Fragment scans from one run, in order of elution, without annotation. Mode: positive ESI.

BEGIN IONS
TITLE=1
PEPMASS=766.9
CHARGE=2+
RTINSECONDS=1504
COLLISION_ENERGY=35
737.3 15
749.3 22
754.5 16
755.4 21
758.1 100
761.6 15
890.5 26
961.6 29
1090.7 17
1276.7 44
END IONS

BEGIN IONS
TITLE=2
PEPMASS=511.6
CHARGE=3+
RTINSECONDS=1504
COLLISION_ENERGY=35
377.8 12
381.4 100
386.6 10
476.0 11
484.7 13
565.4 38
754.5 14
755.5 14
761.5 25
772.4 22
END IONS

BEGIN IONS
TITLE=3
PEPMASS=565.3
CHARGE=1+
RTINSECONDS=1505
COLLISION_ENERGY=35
175.1 20
225.1 10
235.1 12
268.1 19
269.1 11
286.1 42
530.3 26
531.3 11
547.6 17
548.4 100
END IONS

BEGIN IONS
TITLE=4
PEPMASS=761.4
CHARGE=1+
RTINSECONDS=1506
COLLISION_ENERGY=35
286.2 10
360.1 40
431.2 22
459.2 26
548.3 21
565.4 10
587.3 25
701.4 18
743.7 53
744.5 100
END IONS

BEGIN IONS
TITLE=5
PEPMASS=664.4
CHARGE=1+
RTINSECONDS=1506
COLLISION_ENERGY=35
235.1 17
263.1 27
268.1 15
286.1 34
368.2 26
385.2 36
548.4 13
630.4 20
646.6 32
647.5 100
END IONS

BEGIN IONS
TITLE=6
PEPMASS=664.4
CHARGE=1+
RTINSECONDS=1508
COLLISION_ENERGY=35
235.1 15
263.0 27
268.1 16
286.1 34
368.2 27
385.2 37
548.3 13
630.5 14
646.6 29
647.5 100
END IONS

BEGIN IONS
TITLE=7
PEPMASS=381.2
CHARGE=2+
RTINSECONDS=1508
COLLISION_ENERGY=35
169.0 19
197.0 14
360.2 3
402.3 9
565.4 100
566.4 14
664.4 8
END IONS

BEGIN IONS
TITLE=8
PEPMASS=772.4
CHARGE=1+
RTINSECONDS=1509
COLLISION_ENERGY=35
666.4 3
719.4 5
736.7 6
737.4 22
753.9 22
754.6 100
755.5 57
END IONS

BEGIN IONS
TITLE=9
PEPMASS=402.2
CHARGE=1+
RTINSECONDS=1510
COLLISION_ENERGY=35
158.1 7
175.1 100
211.0 8
228.0 15
286.2 8
366.4 10
367.3 49
368.2 20
384.3 8
385.3 28
END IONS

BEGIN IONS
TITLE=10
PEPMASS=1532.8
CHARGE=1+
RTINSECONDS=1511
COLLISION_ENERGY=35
761.5 9
961.6 5
1497.9 5
1498.8 3
1515.0 90
1515.9 100
END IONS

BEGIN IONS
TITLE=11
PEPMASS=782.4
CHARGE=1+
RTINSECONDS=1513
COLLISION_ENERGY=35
333.2 100
432.3 46
450.3 28
480.2 59
591.4 38
600.3 52
608.4 73
618.3 82
636.3 90
764.3 71
END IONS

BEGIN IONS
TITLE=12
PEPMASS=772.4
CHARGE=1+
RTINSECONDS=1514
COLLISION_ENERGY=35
514.4 5
666.4 3
719.4 5
736.6 5
737.4 26
753.9 33
754.5 100
755.4 77
END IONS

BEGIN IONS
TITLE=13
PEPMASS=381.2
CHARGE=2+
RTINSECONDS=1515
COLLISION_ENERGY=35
169.1 18
197.0 15
303.3 3
360.1 3
402.3 9
565.4 100
566.4 17
664.5 8
END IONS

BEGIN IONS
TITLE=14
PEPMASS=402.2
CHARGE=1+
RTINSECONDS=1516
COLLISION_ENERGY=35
158.1 9
175.1 100
211.0 9
228.0 15
286.2 8
350.2 5
367.2 61
368.3 21
384.2 9
385.2 27
END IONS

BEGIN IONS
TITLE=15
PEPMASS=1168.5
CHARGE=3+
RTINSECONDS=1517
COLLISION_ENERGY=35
657.3 10
1151.6 10
1197.5 8
1278.4 27
1279.1 6
1343.0 23
1343.7 10
1351.1 8
1424.2 100
1606.8 31
END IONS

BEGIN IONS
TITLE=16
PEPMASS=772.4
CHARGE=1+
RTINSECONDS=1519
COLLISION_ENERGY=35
514.3 5
666.3 4
719.3 5
737.3 26
753.7 14
754.5 100
755.4 66
END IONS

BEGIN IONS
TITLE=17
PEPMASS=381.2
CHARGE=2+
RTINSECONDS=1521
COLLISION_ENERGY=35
169.1 17
197.0 14
360.2 4
402.3 8
565.3 100
566.4 14
664.4 8
END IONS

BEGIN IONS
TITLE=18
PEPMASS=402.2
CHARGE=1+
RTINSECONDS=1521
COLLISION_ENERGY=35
158.0 8
175.1 100
228.0 15
286.2 8
350.3 6
366.5 9
367.2 47
368.2 20
384.3 11
385.3 27
END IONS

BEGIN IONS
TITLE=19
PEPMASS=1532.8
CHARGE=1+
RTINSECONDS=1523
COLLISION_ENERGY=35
761.5 8
961.6 6
1497.8 4
1498.9 3
1514.9 63
1515.8 100
END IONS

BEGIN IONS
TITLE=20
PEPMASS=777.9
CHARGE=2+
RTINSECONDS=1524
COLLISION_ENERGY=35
711.5 9
712.8 4
713.6 17
760.0 5
760.6 17
761.5 12
769.2 100
770.1 8
961.6 7
1380.6 3
END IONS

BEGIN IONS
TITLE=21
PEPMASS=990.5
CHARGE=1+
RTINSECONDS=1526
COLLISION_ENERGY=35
926.6 100
END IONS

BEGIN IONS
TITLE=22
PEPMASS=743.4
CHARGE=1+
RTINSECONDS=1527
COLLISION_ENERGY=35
255.2 24
272.1 13
320.3 14
337.0 13
436.2 17
454.2 12
699.5 45
713.5 10
725.4 100
726.6 13
END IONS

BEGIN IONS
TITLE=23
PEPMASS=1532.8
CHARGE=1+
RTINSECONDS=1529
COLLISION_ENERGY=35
761.5 8
961.7 5
1497.9 4
1514.9 62
1515.8 100
END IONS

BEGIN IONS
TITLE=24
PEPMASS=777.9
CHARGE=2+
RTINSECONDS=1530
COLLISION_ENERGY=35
711.6 6
712.6 3
713.6 15
760.2 15
761.0 12
761.6 11
768.9 41
769.6 100
961.6 5
END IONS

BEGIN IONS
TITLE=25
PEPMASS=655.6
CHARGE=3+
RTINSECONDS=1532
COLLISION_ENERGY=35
402.4 25
565.2 59
581.3 30
627.6 25
634.0 33
637.3 96
638.3 100
761.6 74
787.3 24
961.7 66
END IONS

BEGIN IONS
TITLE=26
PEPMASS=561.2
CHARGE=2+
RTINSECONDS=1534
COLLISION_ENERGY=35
333.2 19
397.2 5
447.7 6
448.4 4
528.1 8
552.4 100
577.4 20
765.4 11
771.3 15
894.4 7
END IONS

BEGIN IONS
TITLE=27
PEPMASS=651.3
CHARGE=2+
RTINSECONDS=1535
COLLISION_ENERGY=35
580.9 97
581.8 77
629.0 54
633.2 71
634.2 32
641.8 38
674.4 35
788.4 100
789.5 33
859.5 43
END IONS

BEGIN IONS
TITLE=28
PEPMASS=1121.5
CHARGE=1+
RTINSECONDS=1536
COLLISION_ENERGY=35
333.2 3
765.5 4
771.4 5
1103.0 12
1103.7 71
1104.5 100
END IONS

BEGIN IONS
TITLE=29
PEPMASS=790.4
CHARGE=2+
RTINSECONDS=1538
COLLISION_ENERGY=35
673.6 65
685.5 76
751.0 33
771.7 66
772.7 90
780.4 44
781.2 100
845.6 64
974.6 40
1103.7 43
END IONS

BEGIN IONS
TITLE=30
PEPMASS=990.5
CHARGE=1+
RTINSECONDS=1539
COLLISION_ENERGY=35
926.5 100
END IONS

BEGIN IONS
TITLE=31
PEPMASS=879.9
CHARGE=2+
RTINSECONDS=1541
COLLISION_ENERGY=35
430.2 6
589.2 5
758.0 5
767.1 100
853.5 3
954.5 7
1053.6 7
1103.6 4
1152.7 7
1329.7 7
END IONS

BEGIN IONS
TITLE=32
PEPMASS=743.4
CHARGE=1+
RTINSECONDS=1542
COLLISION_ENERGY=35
255.1 20
272.2 12
320.2 19
337.1 16
436.3 18
454.3 11
699.5 47
724.8 16
725.5 100
726.5 17
END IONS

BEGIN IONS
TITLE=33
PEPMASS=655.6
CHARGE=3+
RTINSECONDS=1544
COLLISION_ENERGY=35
580.0 46
581.1 100
628.7 43
638.3 27
644.3 33
787.3 48
805.2 68
846.3 20
869.5 32
870.1 30
END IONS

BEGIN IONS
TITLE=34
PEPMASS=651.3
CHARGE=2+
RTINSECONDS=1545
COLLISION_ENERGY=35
580.6 33
581.3 43
581.9 59
607.4 30
629.1 100
632.6 81
633.5 56
787.6 43
788.5 29
870.5 34
END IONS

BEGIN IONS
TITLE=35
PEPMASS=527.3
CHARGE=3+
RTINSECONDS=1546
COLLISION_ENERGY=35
207.0 6
235.0 6
324.1 4
449.4 7
509.3 6
510.2 6
552.5 11
616.8 25
617.5 8
673.6 100
END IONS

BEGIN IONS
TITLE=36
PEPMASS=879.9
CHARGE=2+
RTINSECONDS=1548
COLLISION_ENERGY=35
430.2 6
589.2 5
758.0 5
767.1 100
954.5 7
1053.6 8
1103.6 3
1152.6 8
1329.7 8
END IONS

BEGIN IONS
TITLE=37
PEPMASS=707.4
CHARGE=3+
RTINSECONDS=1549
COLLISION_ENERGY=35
478.2 41
576.3 29
590.1 52
663.3 29
672.4 27
675.9 32
689.4 100
690.3 97
767.1 24
840.3 25
END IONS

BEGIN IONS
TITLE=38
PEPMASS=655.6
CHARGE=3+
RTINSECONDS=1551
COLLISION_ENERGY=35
381.2 14
398.1 13
455.4 15
481.0 12
527.2 20
627.5 14
628.9 13
637.4 100
638.4 46
685.6 15
END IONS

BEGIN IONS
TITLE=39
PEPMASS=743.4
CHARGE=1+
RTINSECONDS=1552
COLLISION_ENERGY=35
255.3 21
272.2 14
320.2 18
337.1 15
436.1 19
454.2 12
699.5 52
724.8 13
725.5 100
726.5 17
END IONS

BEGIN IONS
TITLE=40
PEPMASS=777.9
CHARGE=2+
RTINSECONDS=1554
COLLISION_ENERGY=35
577.4 3
711.5 9
712.7 6
713.6 19
714.6 4
760.3 19
761.4 22
769.0 32
769.6 100
961.6 5
END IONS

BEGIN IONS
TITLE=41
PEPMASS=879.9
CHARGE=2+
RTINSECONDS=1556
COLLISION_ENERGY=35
430.3 6
589.2 5
758.1 6
767.1 100
853.5 3
954.5 7
1053.6 7
1103.6 4
1152.6 8
1329.6 8
END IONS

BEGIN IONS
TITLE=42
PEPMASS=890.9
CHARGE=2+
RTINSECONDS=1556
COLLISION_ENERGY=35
714.1 8
761.5 15
768.9 11
769.6 4
778.1 100
818.1 4
826.9 4
869.2 5
872.5 20
873.5 7
END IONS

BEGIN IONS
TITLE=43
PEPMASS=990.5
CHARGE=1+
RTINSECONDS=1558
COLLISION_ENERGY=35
926.5 100
958.6 4
972.6 4
END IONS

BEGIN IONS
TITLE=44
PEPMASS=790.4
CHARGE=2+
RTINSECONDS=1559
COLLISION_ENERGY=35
673.6 56
685.5 73
759.8 29
771.8 65
772.7 80
780.8 100
781.6 42
845.5 59
974.6 41
1103.6 44
END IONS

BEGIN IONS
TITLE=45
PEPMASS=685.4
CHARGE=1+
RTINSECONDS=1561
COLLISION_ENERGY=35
539.3 15
540.3 3
557.4 100
667.4 10
668.5 12
END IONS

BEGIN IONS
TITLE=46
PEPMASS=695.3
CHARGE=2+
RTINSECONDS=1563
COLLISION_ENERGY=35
262.2 21
375.3 22
565.7 23
590.3 68
610.4 24
677.6 31
686.4 19
790.5 45
905.5 55
1020.5 100
END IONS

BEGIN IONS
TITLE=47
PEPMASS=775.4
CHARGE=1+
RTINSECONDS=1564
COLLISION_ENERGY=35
711.5 100
756.4 11
757.5 12
758.5 4
761.5 7
END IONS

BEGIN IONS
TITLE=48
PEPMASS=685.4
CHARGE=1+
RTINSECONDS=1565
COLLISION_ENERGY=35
539.4 17
540.4 3
557.4 100
667.0 3
667.7 9
668.5 11
END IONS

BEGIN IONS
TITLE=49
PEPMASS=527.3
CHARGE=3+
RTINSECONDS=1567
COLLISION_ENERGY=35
207.0 6
235.0 7
449.4 6
509.2 7
510.2 6
518.6 7
552.3 6
617.0 33
657.9 4
673.6 100
END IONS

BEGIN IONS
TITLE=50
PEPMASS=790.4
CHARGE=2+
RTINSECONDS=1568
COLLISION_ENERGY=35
673.4 42
685.5 62
759.7 22
771.7 54
772.7 81
780.8 100
781.6 27
845.5 46
974.6 31
1103.6 31
END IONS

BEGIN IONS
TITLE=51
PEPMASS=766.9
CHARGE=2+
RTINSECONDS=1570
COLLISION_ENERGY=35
565.4 14
748.8 14
749.6 16
754.5 16
755.4 19
758.0 100
890.6 27
961.6 33
1090.6 17
1276.6 41
END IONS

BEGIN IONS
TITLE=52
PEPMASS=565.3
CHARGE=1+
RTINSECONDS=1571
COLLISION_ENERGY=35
175.1 19
235.2 12
268.1 20
269.1 10
286.2 31
514.3 12
530.3 25
531.3 10
547.6 19
548.4 100
END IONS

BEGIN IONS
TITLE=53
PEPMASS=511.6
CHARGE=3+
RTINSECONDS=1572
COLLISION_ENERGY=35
377.8 13
381.4 100
475.7 10
484.9 14
499.8 13
565.4 37
754.4 13
755.4 11
761.6 27
772.4 21
END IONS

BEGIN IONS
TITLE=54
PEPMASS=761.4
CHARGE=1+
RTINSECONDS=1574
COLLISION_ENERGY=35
286.2 9
360.2 38
431.2 21
459.3 21
548.4 21
587.4 21
701.3 16
742.6 9
743.6 51
744.5 100
END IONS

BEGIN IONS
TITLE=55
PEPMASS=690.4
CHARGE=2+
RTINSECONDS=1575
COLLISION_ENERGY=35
500.4 18
623.5 32
657.4 24
668.6 100
671.5 17
673.3 21
681.3 28
757.4 26
880.4 29
1122.7 28
END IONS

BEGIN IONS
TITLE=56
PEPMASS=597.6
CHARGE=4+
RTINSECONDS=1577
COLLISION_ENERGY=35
511.8 9
683.4 9
715.1 4
721.0 100
762.1 6
766.9 7
767.6 5
END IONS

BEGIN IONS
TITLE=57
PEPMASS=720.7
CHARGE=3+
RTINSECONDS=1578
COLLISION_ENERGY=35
430.3 33
628.4 100
629.3 32
645.1 41
766.8 88
767.7 71
830.8 30
866.2 72
954.5 35
1007.9 30
END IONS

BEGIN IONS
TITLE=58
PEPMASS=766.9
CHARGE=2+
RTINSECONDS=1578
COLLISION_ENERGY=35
430.2 60
501.3 29
748.6 33
749.5 36
755.4 25
758.1 100
890.5 30
961.6 39
1103.6 53
1276.7 45
END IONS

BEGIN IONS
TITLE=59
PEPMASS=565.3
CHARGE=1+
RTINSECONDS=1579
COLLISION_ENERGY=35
175.1 18
235.1 12
268.2 17
269.2 10
286.1 40
391.1 10
530.3 28
531.4 12
547.5 25
548.4 100
END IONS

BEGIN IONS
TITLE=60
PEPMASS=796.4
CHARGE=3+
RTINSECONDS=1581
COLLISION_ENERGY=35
430.3 25
609.6 20
618.6 18
766.5 21
767.1 69
767.7 65
855.5 100
856.6 30
954.5 30
979.8 58
END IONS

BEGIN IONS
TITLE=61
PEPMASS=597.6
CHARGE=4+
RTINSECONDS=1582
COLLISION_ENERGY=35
511.8 9
683.3 8
715.0 3
721.1 100
762.2 5
766.9 7
767.6 6
END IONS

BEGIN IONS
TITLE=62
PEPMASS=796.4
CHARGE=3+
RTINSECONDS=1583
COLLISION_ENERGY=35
430.3 29
609.6 29
766.8 84
767.7 73
855.5 100
856.6 36
954.5 33
979.6 30
980.3 35
1053.5 22
END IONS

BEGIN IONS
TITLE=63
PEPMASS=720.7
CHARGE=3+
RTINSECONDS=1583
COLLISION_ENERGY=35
430.3 36
554.6 27
628.4 100
629.4 37
645.0 43
766.8 96
767.7 68
866.3 77
954.5 34
1007.9 31
END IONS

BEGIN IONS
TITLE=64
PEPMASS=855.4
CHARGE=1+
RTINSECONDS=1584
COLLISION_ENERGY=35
400.2 26
612.4 12
740.4 11
757.6 7
766.6 7
783.6 38
821.5 9
827.5 8
836.6 5
838.4 100
END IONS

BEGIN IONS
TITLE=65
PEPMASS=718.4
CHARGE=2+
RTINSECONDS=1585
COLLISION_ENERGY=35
430.3 65
501.4 19
709.5 27
766.5 24
853.5 30
935.5 22
954.5 76
1006.6 100
1053.6 56
1152.7 19
END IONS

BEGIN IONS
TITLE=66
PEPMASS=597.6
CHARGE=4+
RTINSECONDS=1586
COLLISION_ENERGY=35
511.9 9
683.5 8
715.2 4
718.7 4
721.0 100
762.1 6
766.9 7
767.6 6
END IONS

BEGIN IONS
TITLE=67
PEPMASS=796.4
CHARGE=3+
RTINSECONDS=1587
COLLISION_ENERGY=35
430.2 23
668.1 22
766.5 22
767.3 100
855.0 20
855.6 71
856.6 27
954.5 28
979.6 29
980.3 31
END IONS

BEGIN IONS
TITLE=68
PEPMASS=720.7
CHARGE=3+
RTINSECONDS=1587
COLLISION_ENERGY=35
430.3 34
628.4 92
629.4 26
645.1 39
766.9 100
767.7 53
830.7 28
866.1 46
866.8 29
954.5 32
END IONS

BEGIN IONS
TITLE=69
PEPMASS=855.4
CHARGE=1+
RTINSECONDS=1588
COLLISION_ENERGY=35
400.3 31
612.4 15
740.5 13
757.5 11
783.5 50
820.7 7
821.5 10
827.5 10
837.9 31
838.5 100
END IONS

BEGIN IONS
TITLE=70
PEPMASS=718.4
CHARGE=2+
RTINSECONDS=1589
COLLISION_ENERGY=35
430.3 66
501.3 20
766.4 22
853.5 35
935.6 27
954.5 80
1006.6 100
1007.7 21
1053.6 47
1152.7 20
END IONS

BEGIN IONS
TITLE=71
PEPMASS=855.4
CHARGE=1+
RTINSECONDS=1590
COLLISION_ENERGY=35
400.2 23
612.4 11
740.5 8
757.5 8
766.5 6
783.5 35
820.7 5
821.5 6
827.5 7
838.4 100
END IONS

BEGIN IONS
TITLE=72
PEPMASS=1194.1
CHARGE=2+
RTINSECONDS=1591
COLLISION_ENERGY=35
838.5 14
855.5 100
856.5 22
966.6 7
1103.7 5
1121.4 10
1130.3 5
1514.9 8
1532.8 92
1533.9 40
END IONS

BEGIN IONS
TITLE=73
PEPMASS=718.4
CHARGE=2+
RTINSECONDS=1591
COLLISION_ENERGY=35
430.3 70
501.3 22
766.5 22
853.5 33
935.5 24
954.6 72
1006.6 100
1007.6 20
1053.6 55
1152.6 21
END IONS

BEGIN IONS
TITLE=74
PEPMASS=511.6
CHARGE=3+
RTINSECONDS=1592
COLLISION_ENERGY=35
381.3 33
430.2 25
479.6 76
500.0 26
501.3 29
552.5 28
629.4 24
670.0 25
694.2 18
718.7 100
END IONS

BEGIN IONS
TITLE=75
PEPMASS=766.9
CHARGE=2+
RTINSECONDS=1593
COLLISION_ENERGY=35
430.2 100
501.3 47
694.1 31
718.4 28
748.4 39
749.3 36
758.2 50
954.5 26
1053.6 24
1103.7 76
END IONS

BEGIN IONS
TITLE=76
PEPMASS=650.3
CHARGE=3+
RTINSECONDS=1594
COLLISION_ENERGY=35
581.0 100
603.4 11
638.6 44
665.1 11
702.9 40
771.4 44
796.9 39
846.4 11
852.8 10
861.7 44
END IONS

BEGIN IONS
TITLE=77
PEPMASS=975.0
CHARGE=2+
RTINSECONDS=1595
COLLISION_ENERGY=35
603.4 55
771.4 28
797.2 48
846.5 24
957.1 59
957.9 100
1160.7 86
1161.7 36
1328.6 19
1329.6 44
END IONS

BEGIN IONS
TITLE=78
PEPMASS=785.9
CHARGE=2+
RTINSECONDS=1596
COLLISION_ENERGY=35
416.3 41
517.4 40
667.5 31
669.0 52
685.5 100
735.3 52
836.5 88
965.5 33
1094.5 41
1424.6 35
END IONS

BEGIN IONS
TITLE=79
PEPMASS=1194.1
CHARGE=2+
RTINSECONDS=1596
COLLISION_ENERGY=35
838.5 15
855.5 100
856.5 22
966.6 6
1103.7 6
1121.4 9
1130.4 7
1514.9 7
1532.9 92
1533.9 41
END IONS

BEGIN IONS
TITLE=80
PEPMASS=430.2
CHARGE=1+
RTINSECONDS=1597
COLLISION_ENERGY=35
155.1 17
240.1 22
258.1 24
276.3 11
284.2 100
302.1 35
333.3 29
343.2 8
394.3 10
412.3 77
END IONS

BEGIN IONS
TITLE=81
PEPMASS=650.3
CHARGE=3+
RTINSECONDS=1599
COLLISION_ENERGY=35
581.1 100
638.8 44
703.1 53
771.4 44
772.5 13
797.2 52
846.5 12
852.7 14
861.5 30
862.1 21
END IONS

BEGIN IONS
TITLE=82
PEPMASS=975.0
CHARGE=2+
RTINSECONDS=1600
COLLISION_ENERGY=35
603.4 33
771.3 19
797.1 29
829.5 12
846.6 15
957.7 100
1160.7 53
1161.6 18
1328.7 14
1329.6 22
END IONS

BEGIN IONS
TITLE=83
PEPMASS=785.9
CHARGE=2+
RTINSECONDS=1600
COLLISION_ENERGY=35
416.3 37
517.4 36
668.9 49
685.5 100
735.3 51
768.1 35
836.4 81
965.6 37
1094.6 39
1424.6 38
END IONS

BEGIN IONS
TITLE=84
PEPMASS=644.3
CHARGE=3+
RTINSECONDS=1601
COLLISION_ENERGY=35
581.1 100
603.4 13
665.1 12
771.4 75
772.5 23
829.4 16
846.5 24
852.8 13
861.7 25
957.4 19
END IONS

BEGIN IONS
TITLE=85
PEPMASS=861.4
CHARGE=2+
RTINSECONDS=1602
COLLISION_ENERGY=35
581.0 100
603.4 72
797.2 38
843.5 47
844.1 61
846.5 38
852.6 60
974.6 36
1101.5 58
1160.7 66
END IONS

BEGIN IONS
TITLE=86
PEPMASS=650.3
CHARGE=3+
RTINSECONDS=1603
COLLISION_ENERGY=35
580.9 100
581.5 39
638.7 62
703.0 56
703.6 18
771.4 54
772.4 19
797.2 74
852.8 16
861.7 65
END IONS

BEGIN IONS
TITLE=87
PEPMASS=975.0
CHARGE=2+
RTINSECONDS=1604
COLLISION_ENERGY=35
603.4 51
771.4 27
797.2 46
846.5 24
956.9 45
957.8 100
1160.6 85
1161.7 31
1328.7 20
1329.6 37
END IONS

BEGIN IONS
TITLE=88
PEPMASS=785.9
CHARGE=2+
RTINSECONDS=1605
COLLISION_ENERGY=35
517.4 38
668.9 50
685.5 100
735.3 49
768.0 37
768.6 39
777.2 44
836.5 80
1094.5 43
1424.7 38
END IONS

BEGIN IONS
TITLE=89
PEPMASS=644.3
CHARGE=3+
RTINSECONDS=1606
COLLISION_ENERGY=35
580.9 100
581.5 38
771.4 86
772.4 28
797.1 14
829.5 16
846.4 28
852.7 16
861.5 16
957.5 20
END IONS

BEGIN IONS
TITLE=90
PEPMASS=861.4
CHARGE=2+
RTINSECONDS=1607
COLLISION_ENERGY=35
581.0 100
603.5 70
797.1 32
844.0 88
846.5 40
852.5 52
974.6 37
1101.5 49
1119.6 27
1160.6 66
END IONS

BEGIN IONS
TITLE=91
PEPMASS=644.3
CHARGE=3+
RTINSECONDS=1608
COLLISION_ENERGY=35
580.9 100
581.6 39
603.4 18
771.3 96
772.5 30
829.4 17
846.6 25
852.7 18
861.5 23
957.4 19
END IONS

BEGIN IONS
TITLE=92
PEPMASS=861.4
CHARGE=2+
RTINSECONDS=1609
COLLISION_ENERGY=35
581.0 100
603.4 69
797.1 36
843.4 56
844.1 62
846.5 46
852.5 54
974.7 34
1101.5 54
1160.6 62
END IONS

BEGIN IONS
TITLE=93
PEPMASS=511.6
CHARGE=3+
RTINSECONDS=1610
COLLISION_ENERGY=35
381.4 99
430.3 32
479.5 73
500.1 26
501.4 33
552.6 26
565.4 35
670.1 39
694.1 24
718.7 100
END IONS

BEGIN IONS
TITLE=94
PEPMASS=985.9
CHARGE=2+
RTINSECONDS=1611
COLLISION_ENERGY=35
603.4 10
794.4 18
808.1 13
913.0 12
913.8 27
967.7 12
968.5 100
969.2 31
1160.7 22
1351.7 11
END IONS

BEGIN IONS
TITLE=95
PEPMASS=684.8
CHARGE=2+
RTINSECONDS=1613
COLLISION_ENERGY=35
472.3 7
557.4 5
644.2 6
653.1 100
667.3 3
676.2 8
897.5 4
1222.6 4
END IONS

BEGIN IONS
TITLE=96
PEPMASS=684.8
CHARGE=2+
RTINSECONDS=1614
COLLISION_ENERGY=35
472.2 7
557.4 5
644.2 6
653.1 100
667.6 3
675.9 7
897.5 4
1222.6 4
END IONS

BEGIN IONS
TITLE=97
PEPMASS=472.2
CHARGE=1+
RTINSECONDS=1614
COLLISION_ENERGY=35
211.1 26
228.2 19
329.2 11
357.2 38
374.3 16
384.2 13
400.3 100
437.3 13
454.3 12
455.3 21
END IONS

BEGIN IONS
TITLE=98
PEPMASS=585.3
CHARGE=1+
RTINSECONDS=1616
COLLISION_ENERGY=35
472.3 100
557.4 4
END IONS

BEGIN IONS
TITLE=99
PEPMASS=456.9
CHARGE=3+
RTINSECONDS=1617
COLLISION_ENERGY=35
279.2 47
352.8 44
392.8 100
435.7 27
440.3 29
472.3 25
490.4 25
585.3 84
637.4 83
784.5 42
END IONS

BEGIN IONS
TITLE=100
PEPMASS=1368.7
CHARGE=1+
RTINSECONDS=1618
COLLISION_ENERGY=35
1176.6 16
1240.6 16
1286.8 8
1304.7 100
1350.2 5
1350.8 15
END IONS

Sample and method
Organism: Homo sapiens
Mass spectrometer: Thermo LTQ XL
Preparation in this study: Sweat pooled, frozen, lyophilized; SDS-PAGE in 2 gels (175 ug peptides or 2 ug protein), slices excised, in-gel digested, reversed-phase nanoLC-MS/MS (Easy-Spray PepMap) on LTQ XL.
Sample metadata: method: gel loaded with 2ug_Protein; material: sweat; treatment: exercise on treadmill; fraction: gel slice E; chromatography: Reversed phase; Easy-Spray PepMap 50µm x 150µm, 100Å, 2µm
Project: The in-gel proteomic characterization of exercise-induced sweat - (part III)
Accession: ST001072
